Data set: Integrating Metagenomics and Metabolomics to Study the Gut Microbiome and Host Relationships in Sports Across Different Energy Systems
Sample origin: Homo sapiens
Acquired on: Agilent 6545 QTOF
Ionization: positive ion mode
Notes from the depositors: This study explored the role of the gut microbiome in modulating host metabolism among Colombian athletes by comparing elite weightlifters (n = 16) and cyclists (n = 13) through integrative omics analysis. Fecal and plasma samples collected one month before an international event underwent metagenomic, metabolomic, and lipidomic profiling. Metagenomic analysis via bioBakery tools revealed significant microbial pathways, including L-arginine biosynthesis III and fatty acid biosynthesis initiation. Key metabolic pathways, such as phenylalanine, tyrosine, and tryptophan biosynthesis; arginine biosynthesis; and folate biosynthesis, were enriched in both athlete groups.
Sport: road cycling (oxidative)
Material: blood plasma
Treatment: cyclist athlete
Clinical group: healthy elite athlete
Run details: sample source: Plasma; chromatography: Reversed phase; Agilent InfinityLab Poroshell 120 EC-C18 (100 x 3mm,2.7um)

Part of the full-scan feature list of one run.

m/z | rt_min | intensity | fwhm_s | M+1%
269.117 | 10.86 | 5.2e3 | 4 | -
277.216 | 10.86 | 1.9e3 | 7 | -
442.353 | 10.86 | 1.6e3 | 7 | -
526.294 | 10.88 | 8.7e3 | 4 | 37
603.293 | 10.88 | 6.9e3 | 5 | -
385.274 | 10.88 | 4.5e3 | 5 | -
621.305 | 10.88 | 2.0e3 | 5 | -
200.202 | 10.88 | 2.0e3 | 5 | -
242.285 | 10.88 | 1.4e3 | 6 | -
643.283 | 10.88 | 1.3e3 | 7 | 59
562.310 | 10.90 | 7.9e3 | 5 | 43
1092.586 | 10.90 | 7.3e3 | 3 | -
609.230 | 10.90 | 5.5e3 | 5 | 49
574.260 | 10.90 | 4.5e3 | 5 | 46
604.296 | 10.90 | 4.4e3 | 5 | 40
483.248 | 10.90 | 4.4e3 | 4 | 23
547.300 | 10.90 | 4.0e3 | 4 | -
658.292 | 10.90 | 3.1e3 | 5 | 28
642.248 | 10.90 | 2.8e3 | 5 | -
630.297 | 10.90 | 2.7e3 | 5 | -
865.343 | 10.90 | 2.7e3 | 5 | 51
258.110 | 10.90 | 2.6e3 | 5 | -
622.266 | 10.90 | 2.6e3 | 5 | 37
687.245 | 10.90 | 2.5e3 | 5 | -
640.284 | 10.90 | 2.3e3 | 5 | -
829.320 | 10.90 | 2.2e3 | 5 | -
532.321 | 10.90 | 2.2e3 | 4 | -
677.215 | 10.90 | 2.2e3 | 5 | -
240.100 | 10.90 | 2.1e3 | 5 | -
588.314 | 10.90 | 2.1e3 | 6 | -
585.254 | 10.90 | 2.0e3 | 5 | -
786.650 | 10.90 | 1.3e3 | 16 | -
667.188 | 10.90 | 1.3e3 | 5 | -
615.264 | 10.91 | 1.8e3 | 5 | -
166.062 | 10.91 | 1.5e3 | 5 | -
398.364 | 10.91 | 1.3e3 | 7 | -
590.322 | 10.93 | 4.4e3 | 4 | -
581.241 | 10.93 | 2.2e3 | 5 | -
504.345 | 10.93 | 2.1e3 | 6 | -
464.315 | 10.93 | 1.7e3 | 4 | -
571.213 | 10.93 | 1.5e3 | 5 | -
602.270 | 10.93 | 1.5e3 | 4 | -
536.283 | 10.93 | 1.4e3 | 5 | -
582.296 | 10.95 | 5.8e3 | 4 | -
643.256 | 10.95 | 3.7e3 | 4 | -
633.229 | 10.95 | 3.0e3 | 4 | 39
1087.669 | 10.95 | 1.9e3 | 4 | -
586.310 | 10.95 | 1.8e3 | 4 | -
526.329 | 10.95 | 1.8e3 | 8 | -
598.259 | 10.95 | 1.7e3 | 4 | -
222.114 | 11.00 | 1.4e3 | 13 | -
295.228 | 11.01 | 2.2e3 | 8 | -
293.175 | 11.03 | 3.6e3 | 5 | -
219.175 | 11.03 | 1.5e3 | 8 | -
123.117 | 11.03 | 1.4e3 | 13 | -
67.998 | 11.03 | 1.2e3 | 7 | -
109.101 | 11.05 | 1.5e3 | 15 | -
306.279 | 11.06 | 3.5e3 | 4 | -
548.273 | 11.06 | 3.0e3 | 4 | -
577.211 | 11.06 | 2.1e3 | 4 | -
263.237 | 11.06 | 1.4e3 | 12 | -
532.213 | 11.06 | 1.4e3 | 4 | -
461.285 | 11.06 | 1.2e3 | 4 | -
480.341 | 11.06 | 1.2e3 | 3 | -
508.340 | 11.08 | 7.7e3 | 4 | 30
385.274 | 11.08 | 5.1e3 | 4 | -
224.128 | 11.08 | 4.3e3 | 93 | -
1003.577 | 11.08 | 4.2e3 | 4 | -
804.553 | 11.08 | 3.9e3 | 5 | 67
780.552 | 11.08 | 3.9e3 | 6 | 41
524.276 | 11.09 | 6.4e3 | 3 | -
630.296 | 11.09 | 3.4e3 | 4 | -
807.573 | 11.09 | 1.5e3 | 17 | -
786.659 | 11.09 | 1.3e3 | 5 | -
590.321 | 11.11 | 7.8e3 | 4 | 34
483.249 | 11.11 | 5.4e3 | 8 | -
1045.624 | 11.11 | 2.5e3 | 4 | -
801.988 | 11.11 | 2.2e3 | 4 | -
612.231 | 11.11 | 2.0e3 | 7 | -
807.338 | 11.11 | 1.4e3 | 7 | -
562.309 | 11.13 | 8.6e3 | 8 | 42
806.465 | 11.13 | 8.6e3 | 4 | 146
258.110 | 11.13 | 8.2e3 | 5 | -
574.260 | 11.13 | 7.1e3 | 6 | 54
623.440 | 11.13 | 6.6e3 | 4 | 56
539.313 | 11.13 | 6.5e3 | 4 | 47
1083.639 | 11.13 | 5.5e3 | 5 | 63
808.968 | 11.13 | 5.1e3 | 3 | -
790.989 | 11.13 | 4.6e3 | 5 | -
531.325 | 11.13 | 4.6e3 | 5 | -
865.343 | 11.13 | 4.5e3 | 6 | 42
1069.631 | 11.13 | 4.2e3 | 4 | 57
798.980 | 11.13 | 3.9e3 | 4 | 80
637.420 | 11.13 | 3.8e3 | 5 | 40
532.322 | 11.13 | 3.6e3 | 5 | -
604.292 | 11.13 | 3.4e3 | 6 | 36
615.262 | 11.13 | 2.9e3 | 7 | 59
312.029 | 11.13 | 2.7e3 | 5 | -
578.259 | 11.13 | 2.4e3 | 6 | -
817.955 | 11.13 | 2.2e3 | 5 | -
591.263 | 11.13 | 2.0e3 | 8 | -
1093.135 | 11.13 | 1.5e3 | 4 | -
125.000 | 11.14 | 8.2e3 | 6 | -
281.296 | 11.14 | 5.5e3 | 5 | -
818.462 | 11.14 | 4.4e3 | 4 | -
240.099 | 11.14 | 2.8e3 | 6 | -
543.370 | 11.14 | 2.7e3 | 6 | -
810.978 | 11.14 | 2.1e3 | 4 | -
1068.685 | 11.14 | 1.9e3 | 4 | -
622.263 | 11.14 | 1.4e3 | 5 | -
87.925 | 11.14 | 1.3e3 | 7 | -
572.299 | 11.14 | 1.2e3 | 5 | -
1074.657 | 11.16 | 8.3e3 | 5 | 116
818.963 | 11.16 | 8.1e3 | 4 | 69
803.987 | 11.16 | 7.2e3 | 4 | 73
1090.130 | 11.16 | 5.6e3 | 4 | 168
526.330 | 11.16 | 4.8e3 | 4 | -
1087.157 | 11.16 | 4.7e3 | 3 | -
558.796 | 11.16 | 4.3e3 | 5 | -
830.964 | 11.16 | 4.2e3 | 4 | 58
598.260 | 11.16 | 3.6e3 | 5 | 36
815.987 | 11.16 | 3.1e3 | 5 | 81
551.314 | 11.16 | 3.0e3 | 4 | -
802.990 | 11.16 | 2.7e3 | 5 | 131
814.990 | 11.16 | 2.5e3 | 5 | -
889.343 | 11.16 | 2.3e3 | 4 | -
832.469 | 11.16 | 2.1e3 | 4 | 93
1083.145 | 11.16 | 1.8e3 | 4 | -
571.298 | 11.16 | 1.7e3 | 5 | -
1079.183 | 11.16 | 1.6e3 | 7 | -
1089.124 | 11.16 | 1.5e3 | 4 | -
712.328 | 11.16 | 1.4e3 | 7 | -
822.975 | 11.16 | 1.2e3 | 4 | -
643.258 | 11.18 | 5.5e3 | 5 | -
586.309 | 11.18 | 4.9e3 | 5 | 27
507.248 | 11.18 | 2.6e3 | 5 | -
639.262 | 11.18 | 1.8e3 | 4 | -
543.823 | 11.18 | 1.6e3 | 4 | -
609.256 | 11.18 | 1.6e3 | 7 | -
628.295 | 11.18 | 1.3e3 | 5 | -
472.344 | 11.19 | 4.8e3 | 3 | -
609.230 | 11.19 | 4.1e3 | 4 | -
687.244 | 11.19 | 2.5e3 | 8 | 41
633.229 | 11.19 | 2.4e3 | 4 | -
625.245 | 11.19 | 2.1e3 | 8 | 46
677.217 | 11.19 | 2.1e3 | 4 | -
642.247 | 11.19 | 2.0e3 | 12 | -
711.246 | 11.19 | 1.7e3 | 3 | -
658.290 | 11.21 | 3.2e3 | 4 | 46
667.186 | 11.21 | 1.6e3 | 4 | -
118.943 | 11.21 | 1.6e3 | 9 | -
496.341 | 11.23 | 6.0e3 | 5 | -
281.248 | 11.23 | 1.3e3 | 11 | -
512.353 | 11.24 | 1.8e3 | 5 | -
165.091 | 11.24 | 1.3e3 | 9 | -
468.344 | 11.26 | 2.6e3 | 7 | -
189.091 | 11.26 | 2.0e3 | 5 | -
315.196 | 11.28 | 8.0e3 | 4 | -
242.284 | 11.28 | 3.9e3 | 6 | -
133.101 | 11.28 | 3.3e3 | 5 | -
337.178 | 11.28 | 2.0e3 | 5 | -
105.070 | 11.28 | 1.8e3 | 7 | -
478.293 | 11.29 | 4.2e3 | 5 | -
532.339 | 11.31 | 2.1e3 | 3 | -
123.117 | 11.31 | 1.3e3 | 8 | -
149.060 | 11.31 | 1.3e3 | 11 | -
332.332 | 11.33 | 5.1e3 | 5 | 29
90.948 | 11.33 | 3.0e3 | 21 | -
194.118 | 11.34 | 5.0e3 | 13 | -
299.383 | 11.34 | 3.3e3 | 6 | -
530.321 | 11.34 | 2.7e3 | 6 | 40
521.387 | 11.34 | 1.8e3 | 8 | -
57.935 | 11.34 | 1.3e3 | 19 | -
522.346 | 11.36 | 8.3e3 | 4 | -
542.323 | 11.36 | 7.2e3 | 4 | 33
558.296 | 11.36 | 2.1e3 | 8 | -
617.287 | 11.36 | 1.2e3 | 6 | -
538.309 | 11.38 | 8.2e3 | 6 | 28
459.249 | 11.38 | 6.5e3 | 6 | 18
841.343 | 11.38 | 4.2e3 | 6 | 37
580.293 | 11.38 | 3.9e3 | 6 | -
507.325 | 11.38 | 3.2e3 | 4 | 83
566.307 | 11.38 | 3.1e3 | 6 | -
431.316 | 11.38 | 2.9e3 | 5 | -
185.091 | 11.38 | 2.6e3 | 4 | -
533.785 | 11.38 | 2.2e3 | 4 | -
578.257 | 11.38 | 2.0e3 | 7 | -
823.329 | 11.38 | 1.9e3 | 4 | -
593.261 | 11.38 | 1.5e3 | 6 | -
586.307 | 11.38 | 1.4e3 | 6 | -
1068.593 | 11.38 | 1.2e3 | 4 | -
770.463 | 11.39 | 7.4e3 | 4 | 116
523.300 | 11.39 | 6.8e3 | 4 | 60
1074.596 | 11.39 | 6.1e3 | 4 | 78
522.798 | 11.39 | 5.5e3 | 4 | -
754.990 | 11.39 | 5.4e3 | 4 | -
1035.639 | 11.39 | 5.4e3 | 4 | 70
1017.639 | 11.39 | 5.1e3 | 4 | -
524.301 | 11.39 | 5.0e3 | 4 | 51
515.312 | 11.39 | 4.9e3 | 4 | 50
